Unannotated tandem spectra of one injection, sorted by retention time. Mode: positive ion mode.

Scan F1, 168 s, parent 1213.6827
313.153 53
315.169 24
325.155 29
615.316 51
616.317 42
617.328 100
618.332 67
619.343 27
620.348 18
819.510 17

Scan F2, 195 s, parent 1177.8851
339.268 6
357.280 100
358.282 22
375.290 11
785.589 7

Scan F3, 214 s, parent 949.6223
104.107 18
184.073 37
478.329 6
496.339 100
497.342 26
498.343 5

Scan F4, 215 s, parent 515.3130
104.107 44
146.982 30
313.273 29
314.275 4
415.222 5
459.248 100
460.251 13
478.329 8
513.439 5

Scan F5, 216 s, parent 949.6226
104.107 18
184.074 49
459.245 6
496.339 100
497.341 32
498.347 6
518.320 8

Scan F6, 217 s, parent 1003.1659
104.107 31
184.074 34
459.248 25
460.250 7
496.339 100
497.341 28
518.321 68
519.325 19
991.668 16
992.668 9

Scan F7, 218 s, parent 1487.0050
104.107 11
184.074 14
478.328 5
496.340 100
497.342 28
498.345 4
991.671 51
992.674 32
993.674 8

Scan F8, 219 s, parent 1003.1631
104.107 34
184.074 42
459.247 28
460.253 7
496.339 100
497.342 32
518.321 68
519.324 22
991.673 13
992.671 7

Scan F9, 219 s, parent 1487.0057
104.107 14
184.074 14
478.324 5
496.340 100
497.341 35
498.349 6
518.319 7
991.670 43
992.677 34
993.673 9

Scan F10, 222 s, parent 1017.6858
104.107 7
184.074 100
185.077 4
496.339 43
497.341 13
522.355 38
523.359 9
1017.686 11

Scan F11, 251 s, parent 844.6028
104.106 7
146.984 46
341.306 23
487.278 71
488.285 31
545.362 5
546.246 5
546.353 100
547.354 38
548.359 5

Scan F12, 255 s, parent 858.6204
216.064 7
310.311 10
341.305 100
342.308 24
343.311 5
421.269 13
464.311 20
465.318 5
482.323 55
483.326 12

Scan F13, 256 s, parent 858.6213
104.105 17
310.310 15
341.306 100
342.305 22
421.272 12
464.315 18
482.322 50
483.325 22
487.279 18
546.352 29

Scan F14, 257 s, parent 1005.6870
104.107 16
184.074 33
506.361 7
524.371 100
525.374 32
526.376 6

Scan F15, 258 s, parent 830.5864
104.107 50
146.983 7
184.073 17
341.307 4
487.279 100
488.281 16
489.283 4
546.225 5
546.352 75
547.356 29

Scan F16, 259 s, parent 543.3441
104.107 28
146.983 26
341.305 22
487.279 100
488.283 12

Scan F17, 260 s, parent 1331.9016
104.107 30
487.279 17
488.284 7
524.368 7
546.353 100
547.356 27
548.361 6
1069.716 35
1070.716 18
1071.719 7

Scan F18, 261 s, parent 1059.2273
104.107 35
184.074 24
487.279 28
488.282 7
524.370 100
525.376 29
546.353 91
547.355 23
1047.731 15
1048.735 8

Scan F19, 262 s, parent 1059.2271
104.107 35
184.074 30
487.280 22
506.360 6
524.370 100
525.375 29
546.353 76
547.356 26
1047.733 11
1048.735 8

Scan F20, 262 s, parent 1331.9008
104.107 34
184.074 10
487.281 29
488.286 7
524.372 9
546.352 100
547.356 33
1069.717 37
1070.719 23
1071.724 11

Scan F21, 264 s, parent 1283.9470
104.107 7
184.074 100
185.078 5
524.371 37
525.371 9
758.566 9
760.583 18
761.585 12
1283.939 9

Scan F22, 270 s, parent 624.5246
323.255 14
475.993 5
477.988 6
540.006 13
558.016 5
622.028 100

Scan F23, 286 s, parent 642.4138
104.108 13
122.064 31
133.099 23
147.119 26
158.080 15
220.037 100
229.189 14
238.047 15
243.214 15
369.350 30

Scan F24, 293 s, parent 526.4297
86.093 5
104.109 12
124.999 6
133.086 20
184.074 100
185.075 9
327.199 11
341.306 6
524.370 6

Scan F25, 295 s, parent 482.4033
88.897 33
89.058 34
133.087 100
180.193 31
210.144 31
221.230 42
283.182 64
308.333 53
341.299 53
480.426 44

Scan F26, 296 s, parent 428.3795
85.029 100
95.083 71
109.105 75
123.119 63
140.071 57
140.987 75
144.102 49
150.097 62
176.999 56
180.033 54

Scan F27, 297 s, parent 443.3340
116.066 4
141.076 5
147.118 6
149.135 4
165.092 5
168.975 5
181.138 5
254.147 5
383.319 4
443.334 100

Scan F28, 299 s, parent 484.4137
109.100 6
191.154 5
194.108 6
196.133 8
205.126 6
208.134 8
341.296 6
396.252 5
482.397 21
484.414 100

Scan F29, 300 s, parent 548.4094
104.109 4
184.075 7
214.122 7
246.115 5
260.132 9
269.110 5
272.126 14
342.306 4
487.276 5
548.408 100

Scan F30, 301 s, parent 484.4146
98.061 4
109.100 4
178.120 4
184.072 7
209.103 4
464.398 5
481.412 5
482.270 4
482.402 18
484.416 100

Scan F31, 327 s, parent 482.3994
152.032 3
194.122 8
196.131 6
206.118 10
208.134 5
225.038 6
238.131 3
325.289 4
464.383 8
482.398 100

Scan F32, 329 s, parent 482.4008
165.093 23
179.073 8
194.120 11
196.132 6
206.114 4
208.133 9
341.304 5
439.421 4
464.386 6
482.397 100

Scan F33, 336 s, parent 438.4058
95.082 5
112.999 4
177.160 4
191.179 4
209.120 4
253.043 5
342.322 4
391.966 4
436.395 6
438.406 100

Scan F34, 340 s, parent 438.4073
75.970 2
136.114 2
150.130 6
155.012 11
162.130 3
171.116 3
252.268 3
323.142 3
436.393 9
438.408 100

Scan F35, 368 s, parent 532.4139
118.076 3
140.067 3
159.118 3
198.126 4
210.131 3
244.135 6
256.132 8
257.137 4
486.407 5
532.414 100

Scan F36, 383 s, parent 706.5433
184.074 100
264.265 32
265.259 9
282.281 25
300.291 9
318.300 14
508.469 12
526.482 28
527.484 19
544.503 13

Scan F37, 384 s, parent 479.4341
96.079 10
106.068 9
159.126 9
179.141 9
186.160 9
295.299 9
396.356 9
450.398 9
477.425 17
479.433 100

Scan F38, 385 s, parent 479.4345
96.081 11
97.081 9
120.082 10
123.108 9
200.010 9
396.356 11
431.264 9
462.408 9
477.431 14
479.436 100

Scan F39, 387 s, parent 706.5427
149.129 14
184.073 100
185.075 17
264.269 36
282.280 53
300.293 33
301.294 15
526.424 14
526.484 52
527.475 16

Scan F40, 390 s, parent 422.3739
109.100 13
171.120 7
188.146 7
189.166 6
248.198 7
284.249 6
290.297 6
324.177 6
420.362 27
422.377 100

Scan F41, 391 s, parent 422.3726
91.056 6
93.070 4
101.063 5
134.092 4
191.185 4
214.161 4
226.261 5
297.253 5
420.361 11
422.377 100

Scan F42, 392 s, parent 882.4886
102.091 6
138.136 7
184.071 7
303.987 10
305.981 100
307.982 6
578.530 9
603.545 10
880.457 7
882.492 19

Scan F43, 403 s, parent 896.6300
264.267 14
265.255 12
272.259 23
282.280 43
300.289 29
536.507 17
554.513 100
555.516 35
572.524 52
573.525 25

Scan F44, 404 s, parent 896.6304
264.271 20
272.256 11
282.279 61
283.279 15
300.288 27
536.503 20
554.514 100
555.514 32
572.522 57
573.529 28

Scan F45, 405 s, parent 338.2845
119.077 4
134.097 67
135.102 7
150.111 4
171.125 3
256.260 3
258.150 4
266.189 7
267.200 11
338.284 100

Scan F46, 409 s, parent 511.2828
93.075 9
99.045 8
104.970 10
113.052 10
142.939 100
160.954 25
171.133 9
256.261 10
365.345 8
508.473 22

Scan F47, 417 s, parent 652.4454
178.122 5
218.155 100
219.157 19
435.300 79
436.303 27
437.308 6

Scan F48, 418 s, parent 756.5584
125.000 5
184.074 100
185.075 4
756.560 45

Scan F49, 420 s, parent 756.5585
125.000 5
184.074 100
185.076 6
756.558 61

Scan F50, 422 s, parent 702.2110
223.064 53
225.044 31
285.009 30
299.063 67
355.068 100
356.072 30
359.028 66
360.028 31
371.102 24
429.089 36

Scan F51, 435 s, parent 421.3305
149.021 52
158.098 24
167.080 28
284.296 39
403.335 33
419.269 33
421.327 100

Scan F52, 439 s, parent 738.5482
105.110 4
139.105 5
175.132 3
184.073 12
393.217 3
433.253 3
445.941 4
561.463 4
699.969 4
738.552 100

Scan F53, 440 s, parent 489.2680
115.937 5
125.093 5
188.108 5
301.122 5
301.813 5
354.323 6
446.250 17
447.250 8
461.262 9
489.264 100

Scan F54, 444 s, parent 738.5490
184.071 3
186.079 2
197.965 2
241.133 2
483.312 2
484.317 2
558.405 2
607.366 2
736.572 2
738.549 100

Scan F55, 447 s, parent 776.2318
167.055 20
223.064 39
225.044 18
285.009 27
299.060 46
300.063 18
355.070 100
356.073 33
359.029 55
373.082 18

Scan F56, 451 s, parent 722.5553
89.051 10
110.105 9
117.094 9
284.296 13
539.422 9
669.786 10
704.264 11
719.519 12
720.602 10
722.555 100

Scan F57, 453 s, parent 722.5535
90.978 7
184.074 7
285.237 7
285.295 9
447.300 6
539.520 10
540.532 8
656.382 6
720.522 7
722.552 100

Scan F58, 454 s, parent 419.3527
125.058 6
153.055 100
154.059 7
155.058 5
195.101 4

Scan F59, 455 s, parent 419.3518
125.061 6
141.056 6
153.055 100
154.059 11

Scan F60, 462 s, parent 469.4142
109.098 6
125.062 5
337.052 5
385.308 5
424.377 5
458.339 5
466.382 5
466.533 15
467.519 8
469.414 100

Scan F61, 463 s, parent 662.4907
117.088 9
157.121 9
313.203 9
389.249 14
447.294 18
505.332 14
563.382 16
594.505 100
595.508 29
596.506 10

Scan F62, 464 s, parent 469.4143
188.106 5
214.109 6
411.235 7
450.364 4
454.400 5
466.534 17
467.540 24
467.813 8
469.412 100

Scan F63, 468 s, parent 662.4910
117.089 7
233.174 7
342.250 7
389.262 8
447.306 6
505.334 10
594.507 100
595.511 33
596.516 10
621.414 8

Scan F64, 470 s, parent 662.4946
176.137 6
378.416 6
380.255 9
438.296 9
447.290 9
594.505 100
595.508 53
596.511 8
621.416 9
660.234 7

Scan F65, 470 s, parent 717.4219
86.010 8
117.092 8
137.099 17
151.114 9
193.158 20
441.220 20
497.280 100
498.279 28
499.289 10
717.422 24

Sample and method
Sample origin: Mus musculus
Acquired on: impact
Genotype: ApoE knockout
Material: feces
Study: ApoE-Knockout Mice Hypoxia Antibiotics
